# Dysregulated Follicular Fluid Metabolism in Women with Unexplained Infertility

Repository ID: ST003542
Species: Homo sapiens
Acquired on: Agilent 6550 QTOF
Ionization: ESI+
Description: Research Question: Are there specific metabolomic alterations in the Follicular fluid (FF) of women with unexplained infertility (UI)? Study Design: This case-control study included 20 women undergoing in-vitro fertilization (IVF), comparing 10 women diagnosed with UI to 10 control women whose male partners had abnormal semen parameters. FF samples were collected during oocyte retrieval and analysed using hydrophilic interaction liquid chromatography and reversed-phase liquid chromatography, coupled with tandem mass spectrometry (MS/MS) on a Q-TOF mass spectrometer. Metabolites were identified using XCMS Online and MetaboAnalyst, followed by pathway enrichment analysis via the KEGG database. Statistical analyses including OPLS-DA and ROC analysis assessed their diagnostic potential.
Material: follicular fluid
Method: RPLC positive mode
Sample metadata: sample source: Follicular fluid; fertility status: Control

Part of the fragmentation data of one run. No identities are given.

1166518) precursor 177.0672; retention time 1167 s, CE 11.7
119.026 100
121.022 43
101.017 41
118.990 12
117.987 11
177.063 8
160.052 5
100.977 4
103.011 4
120.030 4
119.989 4
142.046 4
107.041 4
134.065 3
114.982 3
149.095 3
141.047 3
103.051 3
102.008 3
161.053 3
112.968 2
110.016 2

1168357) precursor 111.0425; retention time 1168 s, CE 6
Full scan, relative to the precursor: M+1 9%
111.042 100
111.080 2
110.059 1
111.429 1

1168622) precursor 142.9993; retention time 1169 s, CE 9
127.021 100
111.091 40
143.001 39
118.062 21

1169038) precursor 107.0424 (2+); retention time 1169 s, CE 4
111.041 100
109.074 45
156.032 33
109.027 5

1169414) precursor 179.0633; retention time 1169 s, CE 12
121.022 100
103.010 8
123.016 7
122.021 6
162.051 4
161.051 4
104.008 4
118.983 4
179.064 3
119.985 3
123.001 3
119.029 3
141.048 3
120.042 2
109.100 2
123.090 2

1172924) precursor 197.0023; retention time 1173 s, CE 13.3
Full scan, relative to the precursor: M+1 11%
138.961 100
138.987 59
140.957 31
120.954 31
154.085 21
140.051 20
139.960 19
122.947 18
178.990 17
141.038 14
111.983 14
156.996 12
179.019 12
115.053 12
102.942 11
171.037 11
161.035 11
160.981 9
153.020 8
114.032 8
158.970 8
122.022 8
179.988 7
121.953 6
180.986 5
139.981 5
121.976 5
118.985 5

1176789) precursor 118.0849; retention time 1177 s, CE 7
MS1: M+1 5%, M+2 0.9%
118.084 100
101.016 2

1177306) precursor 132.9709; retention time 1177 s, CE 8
115.005 100
115.986 69
113.962 53
104.957 52
132.968 26
107.047 25
105.071 24
105.951 17

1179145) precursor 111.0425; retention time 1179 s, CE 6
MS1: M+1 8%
111.042 100
111.077 2
110.973 2
111.117 1

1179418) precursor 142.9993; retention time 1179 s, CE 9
125.022 100
126.026 71
102.027 34
101.111 25

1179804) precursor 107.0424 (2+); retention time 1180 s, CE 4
109.074 100
109.098 32
108.631 13

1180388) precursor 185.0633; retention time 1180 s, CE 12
127.022 100
128.024 15
132.972 4
124.967 4
107.043 3
114.983 3
126.987 3
153.088 3
129.017 3
128.070 3
167.099 3
126.064 2
107.083 2

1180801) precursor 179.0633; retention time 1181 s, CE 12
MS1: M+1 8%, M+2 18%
121.022 100
103.013 12
143.040 6
122.021 6
118.982 5
120.026 4
142.044 4
162.047 4
141.050 3
119.984 3
163.058 3
106.087 3
161.049 3
161.023 2
119.893 2
124.046 2
113.976 2
120.978 2

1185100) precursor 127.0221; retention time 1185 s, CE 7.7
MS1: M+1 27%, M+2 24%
127.021 100
100.073 34
108.040 25

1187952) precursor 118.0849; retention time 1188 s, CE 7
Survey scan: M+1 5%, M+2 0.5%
118.085 100
100.042 2

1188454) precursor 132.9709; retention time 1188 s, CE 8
116.046 100
101.016 59
106.059 33
132.971 24

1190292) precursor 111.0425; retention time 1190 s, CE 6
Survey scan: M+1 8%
111.043 100
111.079 14

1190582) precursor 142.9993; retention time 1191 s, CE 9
111.043 100
128.022 42
127.023 34
142.996 31

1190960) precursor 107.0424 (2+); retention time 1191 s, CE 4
108.955 100
110.070 54

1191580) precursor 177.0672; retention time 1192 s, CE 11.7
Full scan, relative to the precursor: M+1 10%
119.027 100
121.022 43
101.016 21
118.991 20
114.982 14
117.989 8
103.012 7
141.045 5
158.971 5
113.081 4
107.041 4
120.027 4
118.052 3
119.984 3
137.038 3
137.022 3
115.986 3
135.927 2

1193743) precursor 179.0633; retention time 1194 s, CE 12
121.022 100
104.007 13
123.017 4
142.044 4
179.060 4
120.989 4
162.049 3
122.025 3
102.017 3
115.979 3
151.070 2
152.053 2
163.058 2
124.047 2
103.011 2

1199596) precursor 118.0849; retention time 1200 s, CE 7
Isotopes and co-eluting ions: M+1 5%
118.085 100

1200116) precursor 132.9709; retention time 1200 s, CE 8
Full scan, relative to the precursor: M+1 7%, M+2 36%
115.035 100
132.969 42
106.066 35

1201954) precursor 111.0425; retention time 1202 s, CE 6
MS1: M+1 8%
111.042 100
111.079 9
110.022 3

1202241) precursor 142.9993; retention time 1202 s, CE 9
142.997 100
101.024 68

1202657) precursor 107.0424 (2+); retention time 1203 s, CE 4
107.045 100
111.041 71
109.069 38
109.036 19
109.049 9

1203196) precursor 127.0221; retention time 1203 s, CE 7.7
127.023 100
112.096 24

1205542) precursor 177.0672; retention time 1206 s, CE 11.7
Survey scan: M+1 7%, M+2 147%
119.027 100
121.022 45
101.016 33
118.990 15
117.989 9
120.933 6
133.101 6
103.011 6
114.982 6
160.061 5
129.017 5
102.013 4
177.065 4
123.040 4
142.042 4
143.038 4
122.080 3
149.022 3
141.048 3
120.000 3
120.030 3
103.052 2
115.955 2
120.019 2

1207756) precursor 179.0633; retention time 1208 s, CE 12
121.022 100
104.007 7
179.063 7
122.019 7
120.030 6
103.011 5
162.049 5
148.960 4
101.014 4
143.034 3
118.983 3
143.047 3
142.044 3
120.982 3
123.017 2

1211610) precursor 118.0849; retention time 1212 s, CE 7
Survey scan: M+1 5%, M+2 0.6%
118.085 100
101.016 1

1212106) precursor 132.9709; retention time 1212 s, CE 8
107.041 100
115.011 42
116.994 40
113.962 38
116.963 23
106.051 19
117.046 16
114.014 8
107.079 5

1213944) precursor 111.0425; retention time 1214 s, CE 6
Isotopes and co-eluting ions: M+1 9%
111.042 100
111.078 7
110.055 1
110.972 1

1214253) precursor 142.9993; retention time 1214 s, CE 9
127.021 100
100.031 57
103.957 50
111.040 35
125.020 27

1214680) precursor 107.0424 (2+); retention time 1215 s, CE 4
109.052 100
109.071 35
110.081 7

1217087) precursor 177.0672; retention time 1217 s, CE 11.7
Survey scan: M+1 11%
119.027 100
121.022 36
101.016 29
117.991 15
118.990 11
142.042 7
114.982 7
119.985 5
103.012 5
100.032 5
141.050 4
160.052 4
120.986 3
101.982 3
158.965 3
151.108 2
160.913 2
102.017 2
134.067 2
137.998 2

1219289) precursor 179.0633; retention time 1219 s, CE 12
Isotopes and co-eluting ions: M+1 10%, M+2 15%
121.022 100
119.987 11
103.013 7
115.054 6
104.007 5
179.063 5
118.983 5
162.049 5
102.011 5
120.988 4
161.053 4
122.025 4
123.017 3
137.918 3
150.084 3
120.029 3
153.046 2
163.109 2
137.054 2
119.026 2

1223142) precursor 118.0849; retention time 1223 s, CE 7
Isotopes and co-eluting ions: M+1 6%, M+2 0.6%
118.085 100
101.019 2

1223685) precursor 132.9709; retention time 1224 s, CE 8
107.048 100
132.968 98
115.031 50
105.070 24

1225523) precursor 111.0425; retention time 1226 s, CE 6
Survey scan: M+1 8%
111.043 100
111.078 21
110.034 3
110.897 1

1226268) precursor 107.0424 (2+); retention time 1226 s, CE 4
109.074 100
110.056 32
109.049 26

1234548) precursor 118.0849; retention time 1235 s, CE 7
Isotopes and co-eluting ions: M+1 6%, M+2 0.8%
118.085 100
101.016 1

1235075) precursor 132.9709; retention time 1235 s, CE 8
116.046 100
114.943 71
114.967 58
117.146 17

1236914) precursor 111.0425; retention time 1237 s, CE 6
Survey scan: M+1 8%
111.042 100
111.078 11

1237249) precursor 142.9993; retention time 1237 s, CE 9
127.044 100
111.042 97
131.965 20

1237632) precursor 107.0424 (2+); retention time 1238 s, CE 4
109.100 100
109.023 44
111.044 28

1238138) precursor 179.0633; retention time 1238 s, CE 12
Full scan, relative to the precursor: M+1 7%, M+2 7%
121.022 100
103.011 9
122.023 8
119.026 7
162.049 6
143.046 6
108.018 5
102.965 5
161.068 5
119.984 4
119.047 4
120.979 4
104.007 3
102.977 3
123.051 3
160.038 3
110.062 3
122.095 3
161.020 2
153.063 2

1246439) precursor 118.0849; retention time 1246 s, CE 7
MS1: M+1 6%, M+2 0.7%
118.085 100
101.016 2

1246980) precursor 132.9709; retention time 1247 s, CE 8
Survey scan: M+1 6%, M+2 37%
116.106 100
132.967 40
106.050 27

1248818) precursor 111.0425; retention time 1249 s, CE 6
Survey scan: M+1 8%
111.042 100
111.078 3
110.029 1

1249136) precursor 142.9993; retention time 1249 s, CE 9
115.054 100
124.967 91
100.081 73
127.023 71
103.953 49
102.011 35
125.985 32

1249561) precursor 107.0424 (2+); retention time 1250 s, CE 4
109.074 100
109.024 92
111.044 70
